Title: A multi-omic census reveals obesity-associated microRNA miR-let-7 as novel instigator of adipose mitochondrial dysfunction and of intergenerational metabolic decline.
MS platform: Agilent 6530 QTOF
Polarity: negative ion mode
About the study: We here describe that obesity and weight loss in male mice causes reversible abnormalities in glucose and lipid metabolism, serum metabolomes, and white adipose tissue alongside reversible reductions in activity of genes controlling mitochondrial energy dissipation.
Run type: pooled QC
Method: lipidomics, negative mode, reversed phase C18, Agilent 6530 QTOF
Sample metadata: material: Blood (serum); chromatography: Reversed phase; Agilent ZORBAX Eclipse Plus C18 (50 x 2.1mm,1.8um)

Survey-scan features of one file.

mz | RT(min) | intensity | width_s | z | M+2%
292.026 | 0.11 | 1.1e3 | 2 | - | -
253.033 | 0.12 | 1.3e3 | 8 | - | -
217.122 | 0.13 | 2.1e3 | 7 | - | -
146.967 | 0.15 | 2.1e3 | 3 | - | -
422.136 | 0.16 | 2.0e3 | 12 | - | -
397.226 | 0.17 | 1.3e3 | 10 | - | -
195.083 | 0.19 | 1.3e3 | 2 | - | -
221.016 | 0.20 | 1.7e3 | 4 | - | -
234.973 | 0.22 | 1.4e3 | 3 | - | -
301.003 | 0.22 | 1.3e3 | 10 | - | -
283.034 | 0.22 | 1.2e3 | 2 | - | -
805.988 | 0.22 | 1.1e3 | 12 | - | -
155.001 | 0.23 | 1.7e3 | 11 | - | -
221.010 | 0.23 | 1.4e3 | 6 | - | -
217.122 | 0.24 | 2.1e3 | 2 | - | -
171.097 | 0.24 | 1.1e3 | 6 | - | -
306.024 | 0.26 | 1.5e3 | 5 | - | -
358.996 | 0.26 | 1.4e3 | 4 | - | -
1040.040 | 0.30 | 1.9e3 | 4 | - | -
982.988 | 0.61 | 2.1e3 | 27 | 1 | -
341.110 | 0.75 | 2.0e3 | 4 | - | -
621.000 | 0.75 | 1.6e3 | 6 | - | -
421.156 | 0.76 | 2.7e3 | 6 | - | -
134.864 | 0.76 | 1.8e3 | 6 | - | -
456.994 | 0.76 | 1.8e3 | 6 | - | -
197.050 | 0.76 | 1.7e3 | 5 | - | -
538.997 | 0.76 | 1.4e3 | 6 | - | -
376.105 | 0.76 | 1.2e3 | 5 | - | -
397.225 | 0.76 | 1.2e3 | 3 | - | -
340.127 | 0.76 | 1.2e3 | 5 | - | -
500.170 | 0.76 | 1.1e3 | 5 | - | -
501.297 | 0.77 | 3.2e3 | 4 | - | -
871.517 | 0.77 | 2.8e3 | 3 | 1 | 58
607.358 | 0.77 | 2.3e3 | 3 | - | -
939.585 | 0.77 | 1.7e3 | 3 | 1 | -
311.170 | 0.77 | 1.5e3 | 5 | - | -
619.288 | 0.77 | 1.4e3 | 3 | - | -
256.233 | 0.77 | 1.4e3 | 5 | - | -
620.301 | 0.78 | 2.2e3 | 5 | 1 | -
292.030 | 0.78 | 1.8e3 | 4 | - | -
132.866 | 0.78 | 1.6e3 | 5 | - | -
227.198 | 0.78 | 1.5e3 | 3 | - | -
475.207 | 0.78 | 1.3e3 | 5 | - | -
169.121 | 0.79 | 3.0e3 | 4 | - | -
375.181 | 0.79 | 2.6e3 | 5 | - | -
249.148 | 0.79 | 2.5e3 | 4 | - | -
447.231 | 0.79 | 1.8e3 | 5 | - | -
193.117 | 0.79 | 1.6e3 | 3 | - | -
386.231 | 0.79 | 1.5e3 | 3 | - | -
429.300 | 0.79 | 1.4e3 | 3 | - | -
138.018 | 0.79 | 1.4e3 | 5 | - | -
507.270 | 0.79 | 1.4e3 | 4 | - | -
391.282 | 0.79 | 1.1e3 | 3 | - | -
217.121 | 0.79 | 2.5e3 | 6 | - | -
489.275 | 0.79 | 2.0e3 | 6 | - | -
446.207 | 0.79 | 1.9e3 | 4 | - | -
563.330 | 0.79 | 1.5e3 | 4 | - | -
502.299 | 0.79 | 1.1e3 | 3 | - | -
386.238 | 0.79 | 1.1e3 | 4 | - | -
295.225 | 0.80 | 3.1e3 | 12 | - | -
239.063 | 0.80 | 2.5e3 | 3 | - | -
698.318 | 0.80 | 1.4e3 | 4 | - | -
423.147 | 0.80 | 1.4e3 | 3 | - | -
339.189 | 0.80 | 1.3e3 | 2 | - | -
821.490 | 0.80 | 1.2e3 | 4 | - | -
181.005 | 0.80 | 1.1e3 | 5 | - | -
259.132 | 0.80 | 1.1e3 | 4 | - | -
215.033 | 0.81 | 3.3e3 | 4 | - | -
543.351 | 0.81 | 3.2e3 | 5 | 1 | -
224.023 | 0.81 | 2.1e3 | 6 | - | -
233.024 | 0.81 | 2.0e3 | 5 | - | -
777.462 | 0.81 | 2.0e3 | 5 | - | -
183.136 | 0.81 | 1.2e3 | 3 | - | -
209.003 | 0.81 | 1.1e3 | 6 | - | -
197.962 | 0.82 | 2.8e3 | 6 | - | -
293.049 | 0.82 | 2.7e3 | 6 | - | -
218.931 | 0.82 | 2.2e3 | 6 | - | -
377.153 | 0.82 | 2.2e3 | 3 | - | -
405.191 | 0.82 | 1.8e3 | 3 | - | -
407.188 | 0.82 | 1.5e3 | 4 | - | -
300.013 | 0.82 | 1.3e3 | 4 | - | -
373.035 | 0.82 | 1.3e3 | 3 | - | -
499.327 | 0.82 | 1.3e3 | 3 | - | -
306.024 | 0.83 | 1.4e3 | 5 | - | -
733.434 | 0.84 | 1.7e3 | 5 | - | -
150.998 | 0.84 | 1.6e3 | 6 | - | -
401.134 | 0.84 | 1.4e3 | 6 | - | -
353.203 | 0.84 | 2.2e3 | 5 | - | -
689.428 | 0.84 | 1.8e3 | 5 | - | -
1198.186 | 0.86 | 1.5e3 | 6 | - | -
1258.209 | 0.86 | 1.5e3 | 2 | - | -
1077.989 | 0.86 | 1.3e3 | 4 | - | -
1214.182 | 0.87 | 1.8e3 | 6 | - | -
963.006 | 0.88 | 3.4e3 | 6 | - | -
989.241 | 0.88 | 2.5e3 | 3 | - | -
1186.150 | 0.88 | 2.3e3 | 5 | - | -
689.414 | 0.88 | 2.1e3 | 2 | - | -
1051.946 | 0.88 | 1.9e3 | 5 | - | -
1092.140 | 0.89 | 2.9e3 | 4 | - | -
677.433 | 0.89 | 2.4e3 | 6 | - | -
1116.142 | 0.89 | 1.8e3 | 3 | - | -
981.743 | 0.90 | 2.7e3 | 4 | - | -
570.335 | 0.90 | 2.4e3 | 5 | - | -
689.175 | 0.91 | 2.7e3 | 8 | 1 | -
601.348 | 0.91 | 2.1e3 | 12 | - | -
335.146 | 0.91 | 1.8e3 | 3 | - | -
197.962 | 0.92 | 1.8e3 | 4 | - | -
183.137 | 0.92 | 1.6e3 | 5 | - | -
469.282 | 0.92 | 1.4e3 | 2 | - | -
456.993 | 0.92 | 1.2e3 | 3 | - | -
423.137 | 0.92 | 1.1e3 | 3 | - | -
381.232 | 0.93 | 3.1e3 | 6 | - | -
425.256 | 0.93 | 2.0e3 | 5 | - | -
293.049 | 0.93 | 1.8e3 | 6 | - | -
645.380 | 0.93 | 1.7e3 | 8 | - | -
509.289 | 0.93 | 1.7e3 | 9 | - | -
417.034 | 0.93 | 1.5e3 | 6 | - | -
349.199 | 0.93 | 1.5e3 | 3 | - | -
710.327 | 0.93 | 1.2e3 | 4 | - | -
376.100 | 0.93 | 1.2e3 | 2 | - | -
373.192 | 0.93 | 1.1e3 | 8 | - | -
375.179 | 0.94 | 3.3e3 | 16 | - | -
469.028 | 0.94 | 3.1e3 | 11 | - | -
373.017 | 0.94 | 1.7e3 | 4 | - | -
359.004 | 0.94 | 1.6e3 | 3 | - | -
146.980 | 0.94 | 1.4e3 | 4 | - | -
483.267 | 0.94 | 1.4e3 | 6 | - | -
447.040 | 0.94 | 1.2e3 | 5 | - | -
433.222 | 0.94 | 1.2e3 | 2 | - | -
347.149 | 0.94 | 1.1e3 | 5 | - | -
341.111 | 0.94 | 3.2e3 | 9 | - | -
116.971 | 0.94 | 3.0e3 | 16 | - | -
609.356 | 0.94 | 2.8e3 | 8 | - | -
545.014 | 0.94 | 2.6e3 | 14 | - | -
627.016 | 0.94 | 1.9e3 | 15 | - | -
298.246 | 0.94 | 1.7e3 | 9 | - | -
543.300 | 0.94 | 1.6e3 | 2 | - | -
539.321 | 0.94 | 1.5e3 | 4 | - | -
528.292 | 0.94 | 1.4e3 | 3 | - | -
359.181 | 0.94 | 1.3e3 | 6 | - | -
455.012 | 0.94 | 1.2e3 | 4 | - | -
118.968 | 0.94 | 1.2e3 | 7 | - | -
430.158 | 0.94 | 1.1e3 | 4 | - | -
608.354 | 0.95 | 3.2e3 | 14 | - | -
499.171 | 0.95 | 2.2e3 | 16 | - | -
401.133 | 0.95 | 2.2e3 | 3 | - | -
340.124 | 0.95 | 1.9e3 | 18 | - | -
538.997 | 0.95 | 1.8e3 | 10 | - | -
203.029 | 0.95 | 1.8e3 | 7 | - | -
777.491 | 0.95 | 1.5e3 | 7 | 1 | -
674.410 | 0.95 | 1.5e3 | 5 | - | -
132.866 | 0.95 | 1.4e3 | 16 | - | -
329.017 | 0.95 | 1.3e3 | 5 | - | -
448.999 | 0.95 | 1.3e3 | 7 | - | -
311.169 | 0.95 | 1.3e3 | 4 | - | -
255.012 | 0.95 | 1.2e3 | 3 | - | -
253.031 | 0.96 | 3.3e3 | 20 | - | -
335.032 | 0.96 | 2.8e3 | 12 | - | -
150.999 | 0.96 | 2.6e3 | 10 | - | -
172.030 | 0.96 | 2.6e3 | 16 | - | -
276.991 | 0.96 | 2.5e3 | 20 | - | -
401.195 | 0.96 | 2.5e3 | 5 | - | -
450.260 | 0.96 | 2.2e3 | 8 | - | -
267.193 | 0.96 | 2.0e3 | 8 | - | -
180.971 | 0.96 | 1.5e3 | 4 | - | -
388.252 | 0.97 | 2.9e3 | 4 | - | -
306.025 | 0.97 | 2.6e3 | 12 | - | -
283.030 | 0.97 | 2.6e3 | 17 | - | -
653.300 | 0.97 | 2.4e3 | 6 | - | -
300.012 | 0.97 | 1.9e3 | 10 | - | -
824.358 | 0.97 | 1.5e3 | 11 | - | -
220.082 | 0.97 | 1.5e3 | 23 | - | -
900.339 | 0.97 | 1.5e3 | 11 | - | -
161.044 | 0.97 | 1.2e3 | 6 | - | -
709.422 | 0.97 | 1.1e3 | 5 | - | -
101.001 | 0.98 | 2.7e3 | 16 | - | -
753.190 | 0.98 | 2.6e3 | 6 | - | -
279.232 | 0.98 | 1.9e3 | 6 | - | -
555.314 | 0.98 | 1.9e3 | 4 | - | -
598.341 | 0.98 | 1.5e3 | 13 | - | -
571.327 | 0.98 | 1.5e3 | 9 | - | -
496.291 | 0.98 | 1.3e3 | 7 | - | -
314.983 | 0.98 | 1.3e3 | 4 | - | -
225.148 | 0.98 | 1.2e3 | 13 | - | -
169.012 | 0.98 | 1.2e3 | 22 | - | -
630.385 | 0.99 | 2.8e3 | 7 | - | -
733.462 | 0.99 | 2.2e3 | 8 | - | -
209.004 | 0.99 | 2.0e3 | 6 | - | -
499.270 | 0.99 | 1.9e3 | 3 | - | -
300.008 | 0.99 | 1.7e3 | 5 | - | -
240.974 | 0.99 | 1.7e3 | 4 | - | -
565.328 | 0.99 | 1.6e3 | 11 | - | -
643.380 | 0.99 | 1.3e3 | 3 | - | -
183.009 | 0.99 | 1.3e3 | 3 | - | -
382.011 | 0.99 | 1.3e3 | 8 | - | -
359.011 | 0.99 | 1.3e3 | 6 | - | -
995.035 | 0.99 | 1.3e3 | 5 | - | -
233.115 | 0.99 | 1.1e3 | 4 | - | -
235.168 | 0.99 | 2.7e3 | 7 | - | -
389.288 | 0.99 | 2.5e3 | 65 | - | -
374.999 | 0.99 | 1.7e3 | 12 | - | -
212.096 | 0.99 | 1.6e3 | 6 | - | -
743.356 | 0.99 | 1.6e3 | 8 | - | -
303.001 | 0.99 | 1.5e3 | 3 | - | -
582.337 | 0.99 | 1.2e3 | 4 | - | -
221.021 | 1.00 | 2.7e3 | 11 | - | -
336.181 | 1.00 | 2.4e3 | 6 | - | -
301.005 | 1.00 | 2.3e3 | 6 | - | -
495.293 | 1.00 | 1.4e3 | 4 | - | -
219.004 | 1.00 | 1.2e3 | 6 | - | -
195.993 | 1.00 | 1.2e3 | 9 | - | -
294.180 | 1.01 | 2.4e3 | 20 | - | -
563.329 | 1.01 | 2.4e3 | 6 | - | -
101.019 | 1.01 | 1.7e3 | 14 | - | -
686.358 | 1.01 | 1.4e3 | 5 | - | -
818.469 | 1.01 | 1.3e3 | 6 | - | -
157.082 | 1.01 | 1.1e3 | 38 | - | -
237.148 | 1.02 | 3.3e3 | 5 | - | -
209.154 | 1.02 | 2.3e3 | 5 | - | -
419.270 | 1.02 | 2.0e3 | 7 | - | -
353.217 | 1.02 | 1.9e3 | 5 | - | -
451.270 | 1.02 | 1.8e3 | 9 | 1 | -
737.350 | 1.02 | 1.8e3 | 5 | - | -
421.155 | 1.02 | 1.5e3 | 4 | - | -
1080.006 | 1.02 | 1.4e3 | 3 | - | -
533.286 | 1.02 | 1.3e3 | 9 | - | -
510.304 | 1.02 | 1.2e3 | 4 | - | -
461.255 | 1.02 | 1.1e3 | 9 | - | -
173.077 | 1.02 | 1.1e3 | 4 | - | -
568.329 | 1.03 | 3.3e3 | 11 | 1 | -
818.339 | 1.03 | 1.8e3 | 11 | 1 | -
599.350 | 1.03 | 1.6e3 | 9 | - | -
647.348 | 1.03 | 1.3e3 | 3 | - | -
233.023 | 1.03 | 1.3e3 | 7 | - | -
311.163 | 1.03 | 1.2e3 | 3 | - | -
237.149 | 1.03 | 3.1e3 | 6 | - | -
689.434 | 1.03 | 2.1e3 | 8 | - | -
490.280 | 1.03 | 1.5e3 | 21 | - | -
762.436 | 1.03 | 1.4e3 | 7 | - | -
1179.679 | 1.04 | 2.6e3 | 9 | 1 | 28
564.327 | 1.04 | 2.3e3 | 12 | - | -
743.364 | 1.04 | 1.7e3 | 9 | - | -
817.202 | 1.04 | 1.4e3 | 7 | - | -
473.274 | 1.04 | 1.2e3 | 13 | - | -
185.153 | 1.05 | 2.5e3 | 9 | - | -
171.133 | 1.05 | 2.5e3 | 17 | - | -
774.441 | 1.05 | 1.5e3 | 6 | 1 | -
656.343 | 1.05 | 1.3e3 | 5 | - | -
647.357 | 1.05 | 1.3e3 | 3 | - | -
640.290 | 1.05 | 1.3e3 | 6 | - | -
219.001 | 1.05 | 1.3e3 | 10 | - | -
995.607 | 1.05 | 1.2e3 | 11 | - | -
594.337 | 1.05 | 1.2e3 | 9 | - | -
381.240 | 1.05 | 1.1e3 | 4 | - | -
303.156 | 1.06 | 2.0e3 | 8 | - | -
240.976 | 1.06 | 1.7e3 | 7 | - | -
1261.682 | 1.06 | 1.3e3 | 9 | 1 | -
1227.681 | 1.06 | 1.2e3 | 7 | - | -
425.234 | 1.07 | 2.9e3 | 5 | - | -
1641.009 | 1.07 | 1.3e3 | 5 | 1 | -
1617.006 | 1.07 | 1.3e3 | 5 | 1 | -
459.252 | 1.07 | 1.2e3 | 12 | - | -
1044.611 | 1.07 | 1.1e3 | 5 | - | -
718.412 | 1.08 | 2.4e3 | 5 | - | -
800.421 | 1.08 | 1.8e3 | 7 | 1 | -
159.977 | 1.08 | 1.8e3 | 16 | - | -
1203.681 | 1.08 | 1.7e3 | 9 | 1 | -
303.000 | 1.08 | 1.5e3 | 6 | - | -
449.149 | 1.08 | 1.3e3 | 26 | - | -
527.311 | 1.08 | 1.2e3 | 10 | - | -
605.349 | 1.08 | 3.0e3 | 6 | - | -
299.256 | 1.08 | 2.3e3 | 7 | - | -
283.261 | 1.08 | 2.1e3 | 14 | - | -
135.030 | 1.08 | 1.7e3 | 18 | - | -
601.334 | 1.08 | 1.6e3 | 3 | - | -
447.214 | 1.08 | 1.4e3 | 9 | - | -
603.615 | 1.08 | 1.4e3 | 9 | - | -
173.079 | 1.08 | 1.3e3 | 5 | - | -
720.430 | 1.08 | 1.2e3 | 3 | 1 | -
313.076 | 1.08 | 1.1e3 | 11 | - | -
708.352 | 1.09 | 3.2e3 | 10 | 1 | -
760.337 | 1.09 | 2.6e3 | 11 | 1 | -
645.403 | 1.09 | 2.1e3 | 9 | - | -
1169.679 | 1.09 | 1.7e3 | 8 | 1 | -
1043.610 | 1.09 | 1.6e3 | 6 | - | -
1019.609 | 1.09 | 1.5e3 | 9 | 1 | -
381.251 | 1.09 | 1.4e3 | 3 | - | -
311.170 | 1.09 | 1.2e3 | 15 | - | -
784.335 | 1.09 | 1.1e3 | 7 | - | -
529.314 | 1.10 | 2.7e3 | 7 | - | -
766.356 | 1.10 | 1.7e3 | 11 | 1 | -
339.211 | 1.10 | 1.4e3 | 2 | - | -
133.031 | 1.10 | 1.4e3 | 18 | - | -
729.381 | 1.10 | 1.3e3 | 3 | - | -
646.375 | 1.10 | 1.3e3 | 4 | 1 | -
280.156 | 1.10 | 1.2e3 | 6 | - | -
607.284 | 1.11 | 2.2e3 | 5 | - | -
217.121 | 1.11 | 2.2e3 | 12 | - | -
121.030 | 1.11 | 1.8e3 | 74 | - | -
519.288 | 1.11 | 1.8e3 | 11 | - | -
374.994 | 1.11 | 1.8e3 | 6 | - | -
369.206 | 1.11 | 1.5e3 | 5 | - | -
314.979 | 1.11 | 1.4e3 | 34 | - | -
183.004 | 1.11 | 1.3e3 | 8 | - | -
621.367 | 1.11 | 1.1e3 | 6 | - | -
674.390 | 1.12 | 3.1e3 | 7 | - | -
433.062 | 1.12 | 1.6e3 | 5 | - | -
729.392 | 1.12 | 1.4e3 | 8 | - | -
361.160 | 1.12 | 1.3e3 | 6 | - | -
431.207 | 1.12 | 1.2e3 | 4 | - | -
351.214 | 1.13 | 3.2e3 | 7 | - | -
225.005 | 1.13 | 2.7e3 | 6 | - | -
559.288 | 1.13 | 2.6e3 | 5 | 1 | -
306.022 | 1.13 | 2.0e3 | 5 | - | -
341.109 | 1.13 | 1.9e3 | 7 | - | -
195.081 | 1.13 | 1.9e3 | 9 | - | -
352.212 | 1.13 | 1.9e3 | 20 | - | -
239.125 | 1.13 | 1.3e3 | 9 | - | -
664.286 | 1.13 | 1.1e3 | 5 | - | -
155.001 | 1.13 | 2.7e3 | 28 | - | -
239.060 | 1.13 | 2.7e3 | 9 | - | -
756.396 | 1.13 | 2.4e3 | 6 | 1 | -
730.412 | 1.13 | 1.9e3 | 9 | 1 | -
697.362 | 1.13 | 1.9e3 | 10 | 1 | -
670.388 | 1.13 | 1.5e3 | 8 | - | -
309.175 | 1.14 | 3.1e3 | 32 | - | -
475.232 | 1.14 | 2.5e3 | 8 | - | -
197.050 | 1.14 | 2.1e3 | 16 | - | -
511.308 | 1.14 | 1.9e3 | 6 | 1 | -
422.136 | 1.14 | 1.4e3 | 4 | - | -
545.016 | 1.14 | 1.2e3 | 6 | - | -
687.382 | 1.14 | 1.1e3 | 4 | - | -
269.127 | 1.15 | 1.2e3 | 9 | - | -
592.314 | 1.15 | 1.1e3 | 5 | - | -
599.324 | 1.16 | 3.3e3 | 5 | - | -
601.372 | 1.17 | 2.8e3 | 8 | - | -
221.020 | 1.17 | 2.2e3 | 4 | - | -
295.225 | 1.17 | 2.0e3 | 5 | - | -
876.339 | 1.17 | 1.4e3 | 4 | - | -
212.099 | 1.17 | 1.4e3 | 18 | - | -
559.294 | 1.18 | 2.0e3 | 3 | - | -
531.312 | 1.18 | 1.8e3 | 3 | - | -
612.316 | 1.18 | 1.6e3 | 2 | - | -
592.308 | 1.18 | 1.5e3 | 6 | - | -
588.351 | 1.18 | 1.4e3 | 9 | - | -
217.164 | 1.18 | 1.2e3 | 4 | - | -
1213.685 | 1.18 | 2.5e3 | 7 | - | -
532.304 | 1.18 | 2.2e3 | 10 | 1 | -
652.359 | 1.18 | 1.7e3 | 2 | - | -
687.391 | 1.18 | 1.6e3 | 6 | 1 | -
447.202 | 1.18 | 1.2e3 | 8 | - | -
415.303 | 1.19 | 1.5e3 | 18 | - | -
183.003 | 1.19 | 1.3e3 | 10 | - | -
632.377 | 1.19 | 1.2e3 | 4 | - | -
250.007 | 1.19 | 1.1e3 | 3 | - | -
540.328 | 1.20 | 3.3e3 | 7 | - | -
236.971 | 1.20 | 2.7e3 | 22 | - | -
389.286 | 1.20 | 2.4e3 | 8 | - | -
1207.668 | 1.20 | 2.3e3 | 6 | 1 | 30
794.341 | 1.20 | 2.1e3 | 11 | 1 | -
240.974 | 1.20 | 2.1e3 | 18 | - | -
435.250 | 1.20 | 1.8e3 | 5 | - | -
1627.014 | 1.20 | 1.7e3 | 4 | 1 | -
335.212 | 1.20 | 1.3e3 | 7 | - | -
282.250 | 1.20 | 1.2e3 | 41 | - | -
531.328 | 1.21 | 2.2e3 | 6 | - | -
1214.688 | 1.21 | 1.6e3 | 7 | 1 | -
612.323 | 1.21 | 1.4e3 | 5 | - | -
128.033 | 1.21 | 1.1e3 | 28 | - | -
502.293 | 1.22 | 3.3e3 | 9 | - | -
686.374 | 1.22 | 2.5e3 | 9 | - | -
568.344 | 1.22 | 1.7e3 | 3 | - | -
195.082 | 1.22 | 1.7e3 | 7 | - | -
300.011 | 1.22 | 1.7e3 | 10 | - | -
1571.025 | 1.22 | 1.7e3 | 4 | 1 | 48
467.284 | 1.22 | 1.5e3 | 10 | - | -
761.449 | 1.22 | 1.4e3 | 10 | 1 | -
1289.668 | 1.22 | 1.2e3 | 6 | - | -
1100.695 | 1.23 | 1.9e3 | 8 | - | -
515.265 | 1.23 | 1.7e3 | 4 | - | -
723.380 | 1.23 | 1.2e3 | 9 | - | -
441.263 | 1.23 | 1.7e3 | 12 | - | -
719.356 | 1.24 | 1.7e3 | 6 | - | -
1157.695 | 1.24 | 1.7e3 | 8 | 1 | -
947.608 | 1.24 | 1.6e3 | 4 | 1 | -
585.351 | 1.24 | 1.4e3 | 8 | - | -
753.189 | 1.24 | 1.1e3 | 10 | - | -
302.997 | 1.25 | 1.4e3 | 3 | - | -
800.363 | 1.26 | 1.7e3 | 9 | - | -
401.131 | 1.26 | 1.2e3 | 4 | - | -
698.345 | 1.27 | 1.2e3 | 6 | - | -
197.048 | 1.28 | 2.0e3 | 47 | - | -
876.343 | 1.28 | 1.5e3 | 7 | - | -
397.233 | 1.28 | 1.6e3 | 15 | - | -
717.423 | 1.28 | 1.5e3 | 4 | - | -
377.228 | 1.28 | 1.5e3 | 12 | - | -
387.198 | 1.29 | 2.2e3 | 3 | - | -
413.268 | 1.29 | 1.4e3 | 3 | - | -
247.169 | 1.29 | 1.3e3 | 8 | - | -
512.324 | 1.29 | 1.2e3 | 11 | - | -
